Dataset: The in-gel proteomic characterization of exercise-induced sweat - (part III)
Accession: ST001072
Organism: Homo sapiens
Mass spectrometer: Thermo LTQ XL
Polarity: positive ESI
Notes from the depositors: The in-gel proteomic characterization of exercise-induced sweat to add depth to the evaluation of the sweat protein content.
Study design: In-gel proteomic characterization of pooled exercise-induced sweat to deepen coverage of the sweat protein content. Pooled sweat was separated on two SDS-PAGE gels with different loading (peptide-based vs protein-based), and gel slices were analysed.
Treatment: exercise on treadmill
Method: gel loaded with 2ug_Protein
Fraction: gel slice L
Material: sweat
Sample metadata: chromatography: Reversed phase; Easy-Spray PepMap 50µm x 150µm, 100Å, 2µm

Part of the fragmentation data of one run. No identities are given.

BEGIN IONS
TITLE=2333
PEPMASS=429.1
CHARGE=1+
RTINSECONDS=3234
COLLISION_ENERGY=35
341.1 100
358.8 9
411.0 8
318.8 5
357.9 4
410.3 3
END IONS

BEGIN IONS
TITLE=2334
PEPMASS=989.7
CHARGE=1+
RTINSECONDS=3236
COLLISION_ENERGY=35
942.8 100
976.1 97
933.2 82
929.0 81
971.9 77
957.3 75
917.9 75
956.2 66
967.7 63
946.8 62
970.9 61
926.6 60
902.9 59
807.9 54
978.0 54
898.3 53
973.6 49
885.9 48
END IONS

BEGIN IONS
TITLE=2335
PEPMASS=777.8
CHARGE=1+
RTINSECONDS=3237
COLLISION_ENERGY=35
759.0 100
717.9 56
763.2 53
760.1 42
663.2 40
757.1 30
745.7 17
740.9 17
640.8 16
714.2 14
684.1 14
716.8 14
715.1 13
761.0 13
737.4 12
739.5 12
730.7 11
765.3 11
END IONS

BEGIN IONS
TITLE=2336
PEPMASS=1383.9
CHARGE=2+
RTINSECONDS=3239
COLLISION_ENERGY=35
1356.4 100
1594.3 95
1538.2 88
1351.2 73
1318.4 65
1361.0 61
1343.8 56
1293.8 45
1313.8 45
1684.3 45
1487.6 44
1353.9 43
1449.1 41
1764.2 40
1474.4 40
1547.0 37
1188.8 36
1333.5 36
END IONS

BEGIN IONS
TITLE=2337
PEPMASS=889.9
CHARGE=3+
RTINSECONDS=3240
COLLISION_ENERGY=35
871.3 100
958.9 95
948.9 83
836.3 80
831.1 69
838.9 62
862.0 59
830.1 58
872.2 57
862.8 52
950.5 51
1003.2 49
978.4 49
942.9 48
995.6 48
987.4 45
1064.5 45
775.0 44
END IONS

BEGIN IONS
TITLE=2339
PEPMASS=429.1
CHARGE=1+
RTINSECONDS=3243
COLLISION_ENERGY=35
341.1 100
358.7 9
411.2 7
318.9 6
410.5 4
357.7 3
END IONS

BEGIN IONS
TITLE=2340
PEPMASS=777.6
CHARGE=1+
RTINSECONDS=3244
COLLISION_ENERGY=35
759.0 100
756.7 70
718.0 66
735.7 61
760.2 60
749.5 58
764.0 47
662.9 31
591.0 29
766.0 27
744.4 27
747.5 26
733.5 23
764.8 22
745.6 20
767.3 20
732.7 20
740.9 18
END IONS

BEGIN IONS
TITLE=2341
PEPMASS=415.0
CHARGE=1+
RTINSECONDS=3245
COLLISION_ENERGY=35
327.0 100
344.9 10
397.1 10
396.4 9
399.0 3
END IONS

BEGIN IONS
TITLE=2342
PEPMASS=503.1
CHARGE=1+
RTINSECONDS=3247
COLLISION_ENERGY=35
281.1 100
415.0 27
485.2 12
341.1 11
484.4 10
444.2 5
298.9 5
483.2 5
221.1 5
443.2 4
265.0 4
389.1 3
END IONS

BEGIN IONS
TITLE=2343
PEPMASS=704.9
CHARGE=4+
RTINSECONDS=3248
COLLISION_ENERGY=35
768.2 100
686.3 90
687.3 73
641.5 66
645.0 55
732.5 54
824.7 45
667.6 42
590.0 41
618.7 37
874.0 36
646.0 34
590.9 30
910.0 29
658.1 29
794.5 27
676.8 27
584.9 27
END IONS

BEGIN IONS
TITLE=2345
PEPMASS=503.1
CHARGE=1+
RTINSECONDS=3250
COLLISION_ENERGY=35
281.1 100
415.1 24
485.1 21
341.1 12
484.3 8
444.1 8
221.1 7
298.3 5
298.9 5
389.2 4
265.1 4
466.7 4
443.1 4
459.1 4
409.1 3
END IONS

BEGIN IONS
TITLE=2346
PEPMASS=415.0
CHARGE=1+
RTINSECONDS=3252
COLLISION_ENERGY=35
327.0 100
344.8 13
397.1 12
396.3 8
399.1 5
END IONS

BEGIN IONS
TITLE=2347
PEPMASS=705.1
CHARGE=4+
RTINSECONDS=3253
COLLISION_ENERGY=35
686.9 100
824.7 98
732.8 87
874.4 79
768.0 75
641.4 51
677.1 48
960.3 45
684.8 43
590.8 42
890.8 39
686.2 38
768.6 37
645.3 36
910.5 31
668.0 29
687.6 28
527.0 27
END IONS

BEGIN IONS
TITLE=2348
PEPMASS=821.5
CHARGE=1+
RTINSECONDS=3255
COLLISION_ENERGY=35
803.3 100
802.7 97
707.3 80
806.3 72
785.2 53
801.3 40
804.3 35
775.1 34
759.4 33
684.9 31
758.0 27
513.3 25
711.4 23
776.4 22
777.6 21
706.6 20
809.1 17
549.1 15
END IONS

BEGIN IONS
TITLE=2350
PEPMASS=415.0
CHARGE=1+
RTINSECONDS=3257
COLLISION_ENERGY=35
327.0 100
344.7 13
397.1 12
396.4 12
399.1 5
END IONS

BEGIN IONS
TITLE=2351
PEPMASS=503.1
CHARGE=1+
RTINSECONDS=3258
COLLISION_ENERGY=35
281.1 100
415.1 28
485.0 26
484.1 16
298.6 13
341.2 10
221.2 8
265.0 6
483.0 4
442.8 4
444.0 4
461.8 3
457.2 3
467.1 3
389.1 3
END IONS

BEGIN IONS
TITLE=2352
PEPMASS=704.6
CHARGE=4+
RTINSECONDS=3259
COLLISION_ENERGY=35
686.2 100
644.9 67
684.1 49
590.2 48
687.1 40
732.5 40
768.2 35
676.9 29
641.1 28
660.4 25
610.2 22
668.2 19
960.2 18
591.3 18
632.3 17
824.8 15
657.7 15
658.4 14
END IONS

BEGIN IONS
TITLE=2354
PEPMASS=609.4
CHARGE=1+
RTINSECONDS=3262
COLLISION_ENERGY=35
591.1 100
549.9 54
590.5 35
495.1 33
573.0 31
563.1 25
589.1 24
592.1 22
565.3 21
515.3 12
580.9 11
507.5 10
553.4 9
545.3 8
413.4 8
316.3 7
600.0 7
535.2 6
END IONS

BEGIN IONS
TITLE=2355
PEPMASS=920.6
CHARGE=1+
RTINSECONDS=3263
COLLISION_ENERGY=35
902.4 100
903.2 83
875.1 76
894.7 71
835.5 67
855.6 64
900.1 60
898.4 49
806.1 46
883.9 43
874.2 34
900.7 33
892.9 31
808.3 23
907.4 23
797.1 22
896.7 21
857.5 21
END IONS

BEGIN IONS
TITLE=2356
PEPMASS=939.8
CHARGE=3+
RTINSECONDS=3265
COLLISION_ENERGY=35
1236.7 100
921.4 74
917.7 66
825.2 65
897.7 56
1077.7 53
1581.6 53
1091.7 51
1171.1 51
1237.6 49
919.4 48
1452.0 48
765.4 47
1168.7 47
890.1 45
762.5 45
1285.9 44
669.5 41
END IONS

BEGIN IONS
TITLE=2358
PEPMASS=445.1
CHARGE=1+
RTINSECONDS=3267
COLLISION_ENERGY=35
429.3 100
427.1 35
341.1 28
428.5 22
426.3 9
386.0 8
401.0 7
351.2 6
425.2 5
399.1 4
408.9 4
445.0 4
END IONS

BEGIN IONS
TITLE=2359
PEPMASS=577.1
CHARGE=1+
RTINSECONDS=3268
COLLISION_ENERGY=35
559.2 100
558.5 85
221.1 38
281.0 35
517.2 33
531.0 32
355.2 32
463.0 31
518.1 28
540.6 26
541.3 25
415.2 25
549.3 25
557.2 23
483.0 22
560.3 15
491.8 14
536.0 13
END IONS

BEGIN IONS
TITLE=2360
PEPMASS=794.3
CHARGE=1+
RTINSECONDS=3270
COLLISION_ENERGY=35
776.5 100
775.7 89
773.3 82
680.1 72
734.4 64
751.5 50
764.5 46
700.4 46
750.1 40
735.0 38
748.4 36
781.9 34
683.4 32
754.0 27
756.3 26
762.7 25
731.1 24
758.0 24
END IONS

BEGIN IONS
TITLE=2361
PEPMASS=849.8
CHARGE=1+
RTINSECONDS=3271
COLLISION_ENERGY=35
830.6 100
824.6 66
817.2 65
831.3 62
832.0 59
837.7 56
835.4 55
735.1 53
713.7 37
790.1 34
815.5 29
736.0 28
791.1 26
759.2 26
751.8 25
786.1 24
777.4 21
829.5 20
END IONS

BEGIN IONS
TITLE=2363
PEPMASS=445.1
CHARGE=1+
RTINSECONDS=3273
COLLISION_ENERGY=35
429.1 100
427.1 22
341.1 20
386.0 7
426.5 7
409.0 6
401.3 5
351.2 5
350.2 5
399.0 4
358.7 4
404.0 4
330.9 3
END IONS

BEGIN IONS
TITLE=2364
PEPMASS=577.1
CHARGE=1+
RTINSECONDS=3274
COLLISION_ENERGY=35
559.1 100
558.3 45
518.0 37
355.1 34
280.9 33
463.0 26
415.2 20
541.4 18
520.8 17
557.0 16
267.1 14
540.8 13
538.6 12
489.2 12
221.1 11
531.1 11
462.1 11
560.1 11
END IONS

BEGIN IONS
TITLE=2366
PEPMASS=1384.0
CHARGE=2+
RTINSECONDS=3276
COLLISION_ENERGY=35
1345.2 100
1449.2 71
1536.2 59
1491.8 58
1346.4 47
1541.5 46
1261.8 45
1695.8 43
1707.7 41
1526.9 40
1341.6 39
1353.4 39
1902.0 36
1356.9 33
1864.2 32
1908.6 32
1710.2 32
1339.7 32
END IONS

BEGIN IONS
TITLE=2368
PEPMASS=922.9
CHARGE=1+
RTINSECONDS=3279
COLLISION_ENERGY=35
898.3 100
907.2 70
904.3 67
905.5 30
881.2 30
897.5 21
899.3 19
863.0 17
908.0 15
876.0 14
877.7 14
880.1 13
903.1 13
886.3 12
878.4 12
808.3 11
841.2 11
896.9 11
END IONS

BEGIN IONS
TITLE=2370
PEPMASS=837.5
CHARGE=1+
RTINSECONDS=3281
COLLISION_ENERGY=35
783.3 100
809.3 80
813.3 77
819.0 76
821.7 56
823.7 52
792.4 51
822.8 41
800.8 38
777.9 38
806.9 38
793.6 37
810.6 37
812.3 37
820.7 35
741.2 34
762.7 33
802.8 33
END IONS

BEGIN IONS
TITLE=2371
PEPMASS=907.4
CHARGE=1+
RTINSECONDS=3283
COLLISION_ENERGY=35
873.1 100
881.0 96
884.5 84
894.8 76
850.6 61
861.0 59
888.5 59
861.9 59
886.2 58
865.7 54
871.1 49
883.1 49
864.9 40
870.2 40
889.6 37
829.4 34
893.2 32
874.3 31
END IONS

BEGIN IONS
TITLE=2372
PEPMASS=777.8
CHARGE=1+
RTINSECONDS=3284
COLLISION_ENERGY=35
759.3 100
763.0 87
718.0 64
733.2 42
757.2 41
730.8 41
728.2 33
736.9 28
758.4 25
716.3 22
761.9 22
674.0 21
663.4 20
737.8 20
745.3 19
675.8 18
755.1 18
760.2 18
END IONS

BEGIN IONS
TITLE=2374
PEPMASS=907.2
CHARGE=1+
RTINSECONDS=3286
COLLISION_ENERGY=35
873.2 100
861.7 98
894.3 81
884.4 71
853.7 43
889.4 42
888.5 41
824.9 39
864.9 38
882.5 37
860.9 34
881.3 32
880.4 31
892.1 30
893.2 29
895.4 28
865.5 28
850.1 24
END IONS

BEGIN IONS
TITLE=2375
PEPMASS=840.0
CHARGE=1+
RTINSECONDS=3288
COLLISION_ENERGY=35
821.1 100
826.0 93
784.8 84
822.0 82
822.7 73
779.9 66
780.8 61
725.1 58
802.8 54
805.7 48
811.7 47
806.5 47
774.8 44
813.6 43
704.4 41
755.5 38
820.3 37
823.8 30
END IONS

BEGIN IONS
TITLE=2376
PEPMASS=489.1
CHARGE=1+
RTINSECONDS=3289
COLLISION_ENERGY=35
401.1 100
471.2 27
470.4 27
430.2 16
429.2 9
400.5 8
395.3 6
453.2 6
418.4 6
469.3 5
375.2 5
443.2 5
468.2 4
445.1 4
472.1 4
417.1 3
452.4 3
374.1 3
END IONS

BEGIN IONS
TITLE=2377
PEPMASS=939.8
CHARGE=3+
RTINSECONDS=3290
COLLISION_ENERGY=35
998.6 100
1075.2 89
825.3 73
1336.5 70
920.8 65
995.3 60
921.4 59
1236.6 59
1237.7 56
1042.5 55
674.4 54
1452.1 51
1281.6 51
859.4 50
1317.8 50
893.8 50
1364.9 47
677.3 46
END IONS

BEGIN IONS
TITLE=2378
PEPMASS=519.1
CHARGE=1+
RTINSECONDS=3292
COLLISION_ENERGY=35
501.1 100
460.0 36
281.2 33
500.3 33
499.4 22
503.2 18
477.5 16
483.3 14
425.1 14
478.2 12
405.1 12
459.1 12
518.9 11
498.5 11
491.2 8
424.3 7
502.1 7
473.1 7
END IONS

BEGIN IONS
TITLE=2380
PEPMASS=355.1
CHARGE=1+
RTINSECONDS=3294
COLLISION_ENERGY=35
267.0 100
285.0 19
337.2 4
END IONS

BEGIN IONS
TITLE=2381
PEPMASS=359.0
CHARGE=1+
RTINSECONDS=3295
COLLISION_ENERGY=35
341.0 100
269.1 14
270.2 10
327.1 7
267.9 6
339.1 5
303.1 5
342.0 4
318.1 4
271.0 4
287.2 4
322.9 4
302.1 3
END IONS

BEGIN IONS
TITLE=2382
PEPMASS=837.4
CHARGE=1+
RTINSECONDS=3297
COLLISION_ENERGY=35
804.2 100
818.8 81
824.6 67
793.8 63
783.2 43
816.3 39
819.5 33
722.9 30
815.0 30
811.9 30
813.1 29
810.4 29
790.9 24
777.9 20
766.5 20
814.1 19
806.3 18
781.4 18
END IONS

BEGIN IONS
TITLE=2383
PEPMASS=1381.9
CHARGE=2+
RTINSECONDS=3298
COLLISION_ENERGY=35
1433.2 100
1136.3 97
1342.9 97
1406.9 93
1321.8 88
1559.9 84
1598.9 79
1499.4 77
1640.1 73
1203.4 64
1786.6 63
1416.1 63
1474.2 61
1498.3 60
1349.9 60
1430.0 59
1363.8 56
1243.7 52
END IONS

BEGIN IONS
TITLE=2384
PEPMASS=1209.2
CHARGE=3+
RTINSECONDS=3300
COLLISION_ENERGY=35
1389.0 100
1120.0 86
1280.8 84
1182.5 83
1024.9 76
1407.1 72
1450.7 71
1417.0 64
1329.9 64
1378.4 62
1195.3 52
1028.8 50
1270.3 49
1338.8 44
1444.7 43
1552.9 41
1398.8 39
1340.9 39
END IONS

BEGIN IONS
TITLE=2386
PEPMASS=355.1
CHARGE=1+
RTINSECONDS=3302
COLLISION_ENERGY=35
267.0 100
284.9 19
337.1 4
339.2 4
END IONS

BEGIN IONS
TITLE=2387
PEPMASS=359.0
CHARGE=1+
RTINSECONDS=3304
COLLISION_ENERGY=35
341.0 100
270.1 19
269.2 11
327.0 9
271.1 8
359.0 6
317.9 5
343.2 4
268.1 4
287.9 4
302.1 4
END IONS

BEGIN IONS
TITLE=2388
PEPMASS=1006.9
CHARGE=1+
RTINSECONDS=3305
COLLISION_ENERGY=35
980.1 100
979.2 74
989.7 41
989.0 39
981.0 33
962.0 26
973.2 25
983.3 19
892.3 17
987.8 15
994.6 15
974.9 14
970.8 10
890.4 10
946.2 9
949.9 9
893.0 9
966.3 9
END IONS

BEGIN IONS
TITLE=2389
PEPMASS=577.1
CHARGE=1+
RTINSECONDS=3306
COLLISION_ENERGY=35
558.6 100
559.2 65
517.8 58
281.1 35
462.9 33
355.0 32
221.2 32
557.2 22
483.0 21
415.2 16
488.8 16
530.9 16
555.5 15
560.0 13
549.4 12
536.1 12
539.1 11
533.3 11
END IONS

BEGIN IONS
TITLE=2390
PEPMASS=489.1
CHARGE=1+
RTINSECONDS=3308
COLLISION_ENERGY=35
401.1 100
471.2 24
470.4 19
429.7 15
375.0 7
395.3 6
469.2 5
453.3 5
418.4 3
468.5 3
444.3 3
488.9 3
END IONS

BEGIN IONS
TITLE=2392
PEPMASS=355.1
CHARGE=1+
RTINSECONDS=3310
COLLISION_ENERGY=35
267.0 100
284.9 18
339.1 4
337.0 3
END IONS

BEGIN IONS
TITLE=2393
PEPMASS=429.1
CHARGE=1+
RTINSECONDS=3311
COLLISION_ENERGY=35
341.1 100
358.3 8
411.1 7
319.0 5
358.9 5
410.3 5
END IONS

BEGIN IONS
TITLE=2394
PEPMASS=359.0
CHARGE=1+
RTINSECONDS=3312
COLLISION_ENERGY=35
341.1 100
270.0 32
340.4 28
327.1 12
269.0 10
271.1 8
358.8 7
341.9 7
268.0 6
343.0 5
318.1 5
339.2 5
288.0 4
265.0 4
315.2 4
287.1 3
284.9 3
323.1 3
END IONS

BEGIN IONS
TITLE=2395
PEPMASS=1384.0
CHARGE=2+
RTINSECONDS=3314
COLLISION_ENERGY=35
1346.0 100
1328.4 58
1531.6 49
1562.8 49
1243.8 47
1355.7 43
1313.3 41
1219.6 37
1528.7 36
1492.2 35
1258.4 33
1594.2 33
1368.0 31
1297.1 31
1360.4 30
1437.6 30
1273.0 29
1236.2 28
END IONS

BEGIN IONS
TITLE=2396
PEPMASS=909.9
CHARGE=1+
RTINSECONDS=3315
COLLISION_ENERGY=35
891.0 100
891.7 83
875.9 63
873.4 59
851.0 58
872.8 39
865.0 39
885.8 39
850.2 38
881.1 35
881.9 35
896.2 34
767.9 34
823.5 31
834.8 31
868.9 31
892.7 31
862.1 30
END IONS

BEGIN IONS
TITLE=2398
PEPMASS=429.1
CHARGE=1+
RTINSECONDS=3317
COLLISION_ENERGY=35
341.1 100
358.8 11
410.9 10
318.9 6
358.1 4
END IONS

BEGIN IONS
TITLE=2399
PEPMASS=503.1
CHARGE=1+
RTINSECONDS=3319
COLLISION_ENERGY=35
281.1 100
415.1 32
485.1 31
341.0 17
484.2 16
298.3 8
221.1 7
443.2 6
467.2 5
299.0 5
265.2 4
409.2 4
444.1 4
503.0 4
389.1 3
461.8 3
457.0 3
388.3 3
END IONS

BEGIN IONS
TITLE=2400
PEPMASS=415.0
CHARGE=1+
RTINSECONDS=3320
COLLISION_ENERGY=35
327.0 100
397.1 13
345.0 11
396.3 7
399.1 4
344.0 3
END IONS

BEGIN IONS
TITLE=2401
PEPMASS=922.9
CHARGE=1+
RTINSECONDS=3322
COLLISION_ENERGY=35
897.9 100
907.9 46
807.5 34
903.9 32
902.3 30
885.6 24
883.2 23
808.7 22
861.9 21
904.9 19
842.8 19
828.4 17
886.4 13
795.7 12
752.6 12
890.6 10
848.4 9
884.4 9
END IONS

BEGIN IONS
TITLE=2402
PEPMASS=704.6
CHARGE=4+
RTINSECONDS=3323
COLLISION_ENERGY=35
687.3 100
732.6 94
686.4 74
768.1 65
824.6 56
677.3 54
874.0 53
575.8 40
874.9 39
641.2 35
825.3 33
645.0 33
645.9 32
685.0 29
585.1 28
591.3 28
590.3 28
733.4 25
END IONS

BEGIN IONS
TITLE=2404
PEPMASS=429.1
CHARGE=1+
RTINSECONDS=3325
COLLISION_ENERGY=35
341.1 100
358.6 11
411.1 6
319.0 5
410.3 4
END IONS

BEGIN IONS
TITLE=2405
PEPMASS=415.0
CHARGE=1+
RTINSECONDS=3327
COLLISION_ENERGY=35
327.0 100
397.2 15
344.7 13
396.3 8
399.2 3
300.9 3
END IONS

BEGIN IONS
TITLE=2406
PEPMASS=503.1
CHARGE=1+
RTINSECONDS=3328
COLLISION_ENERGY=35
281.1 100
415.1 28
485.2 19
484.4 14
341.0 11
298.4 8
221.2 7
265.1 6
467.2 6
389.0 5
503.0 4
444.1 4
299.1 4
462.0 3
443.4 3
END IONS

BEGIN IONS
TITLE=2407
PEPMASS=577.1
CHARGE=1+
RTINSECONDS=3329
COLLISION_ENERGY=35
559.2 100
558.4 72
462.8 59
355.3 51
414.9 37
531.1 33
281.1 30
540.7 27
557.1 25
518.1 24
513.3 21
517.1 20
483.2 20
567.4 19
533.1 18
539.1 18
488.9 17
221.2 16
END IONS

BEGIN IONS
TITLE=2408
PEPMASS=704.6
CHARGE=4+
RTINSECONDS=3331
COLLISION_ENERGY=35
644.9 100
686.0 88
686.9 65
590.1 61
824.6 35
658.2 27
668.1 24
890.6 23
684.2 22
857.5 21
695.8 21
677.0 20
874.1 20
659.3 17
645.9 17
768.1 17
685.0 16
641.8 16
END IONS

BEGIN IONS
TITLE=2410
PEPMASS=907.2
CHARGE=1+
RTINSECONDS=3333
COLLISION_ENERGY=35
873.0 100
889.4 76
836.8 65
861.8 58
848.6 49
895.3 45
864.8 43
882.4 39
824.4 38
850.4 38
835.7 37
792.9 37
874.0 35
886.1 30
861.0 30
888.4 29
887.4 27
869.2 25
END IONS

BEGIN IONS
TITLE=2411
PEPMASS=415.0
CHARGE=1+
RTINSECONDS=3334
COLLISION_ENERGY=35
327.0 100
396.4 14
344.7 13
397.1 11
399.0 4
321.1 3
END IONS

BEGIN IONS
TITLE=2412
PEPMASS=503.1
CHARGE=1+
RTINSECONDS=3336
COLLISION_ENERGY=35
281.1 100
415.2 30
485.1 19
341.2 13
484.3 12
221.1 8
298.9 7
444.1 6
483.4 5
462.1 4
443.2 4
467.0 4
264.9 3
END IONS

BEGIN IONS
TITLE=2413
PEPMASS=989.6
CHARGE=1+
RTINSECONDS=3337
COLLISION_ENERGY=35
967.1 100
970.6 97
976.1 96
957.1 95
952.9 81
962.4 69
971.3 56
959.2 52
919.4 52
955.0 52
860.7 51
725.4 51
922.9 50
961.3 50
861.4 46
954.0 44
958.2 43
968.1 43
END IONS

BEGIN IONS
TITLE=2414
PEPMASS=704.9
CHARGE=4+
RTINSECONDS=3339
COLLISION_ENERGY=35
686.0 100
824.8 69
768.0 62
590.2 60
645.3 53
874.1 49
732.5 46
686.8 40
632.4 37
677.0 36
960.5 34
890.5 31
768.6 31
585.1 30
590.9 25
526.5 23
687.5 22
568.3 22
END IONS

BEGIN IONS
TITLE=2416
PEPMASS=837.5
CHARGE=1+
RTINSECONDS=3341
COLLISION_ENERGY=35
793.7 100
804.4 84
807.4 67
781.9 56
772.9 53
824.7 53
813.0 49
800.2 41
818.4 40
823.5 39
783.8 35
820.4 34
819.3 34
822.3 32
812.1 32
778.0 30
723.0 26
817.1 24
END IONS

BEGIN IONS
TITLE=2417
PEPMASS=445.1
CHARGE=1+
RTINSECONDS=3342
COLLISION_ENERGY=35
429.1 100
427.3 38
341.1 19
426.6 16
386.1 8
351.2 8
331.0 5
404.0 5
425.2 5
358.6 4
409.1 3
401.2 3
END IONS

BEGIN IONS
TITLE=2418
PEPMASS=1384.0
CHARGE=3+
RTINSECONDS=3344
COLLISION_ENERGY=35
1346.1 100
1356.6 57
1500.7 50
1347.5 44
1329.1 38
1353.5 32
1505.3 30
1361.9 30
1281.0 29
1340.4 29
1449.9 28
1363.4 27
1344.5 27
1530.7 25
1508.3 25
1491.3 25
1355.9 24
1293.2 23
END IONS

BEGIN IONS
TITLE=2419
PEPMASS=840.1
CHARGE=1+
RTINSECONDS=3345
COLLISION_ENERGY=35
820.8 100
821.8 68
825.7 61
806.6 60
780.1 56
811.9 51
735.5 51
774.5 40
765.6 35
781.1 33
725.8 33
822.6 32
819.7 29
762.3 29
775.9 26
745.7 26
804.3 25
827.3 24
END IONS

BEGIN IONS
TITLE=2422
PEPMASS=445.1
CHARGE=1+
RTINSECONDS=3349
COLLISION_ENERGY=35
429.1 100
427.2 76
341.1 23
428.4 23
426.6 19
350.9 11
409.4 10
425.1 6
386.1 5
401.1 4
358.3 3
400.1 3
END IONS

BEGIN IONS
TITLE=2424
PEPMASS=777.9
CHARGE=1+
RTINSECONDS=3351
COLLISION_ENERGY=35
759.0 100
760.0 81
663.1 57
757.4 44
764.2 40
763.3 39
718.3 38
761.1 28
745.3 24
683.2 23
641.5 23
740.8 23
713.7 22
715.8 21
719.7 20
767.0 20
681.4 19
679.8 19
END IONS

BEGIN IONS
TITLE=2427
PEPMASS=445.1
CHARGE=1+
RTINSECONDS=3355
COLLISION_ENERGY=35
429.2 100
427.1 43
341.1 22
428.6 18
351.1 12
386.0 12
426.4 11
409.4 5
331.0 5
445.2 4
408.8 4
425.1 4
END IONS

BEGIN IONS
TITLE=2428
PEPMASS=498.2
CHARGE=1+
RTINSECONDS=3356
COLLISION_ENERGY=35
442.2 100
480.0 44
439.0 23
234.1 22
441.2 19
404.0 18
479.3 17
351.2 15
384.2 14
481.0 11
287.2 9
457.0 9
306.2 8
461.9 8
412.2 7
426.2 7
478.2 7
498.0 6
END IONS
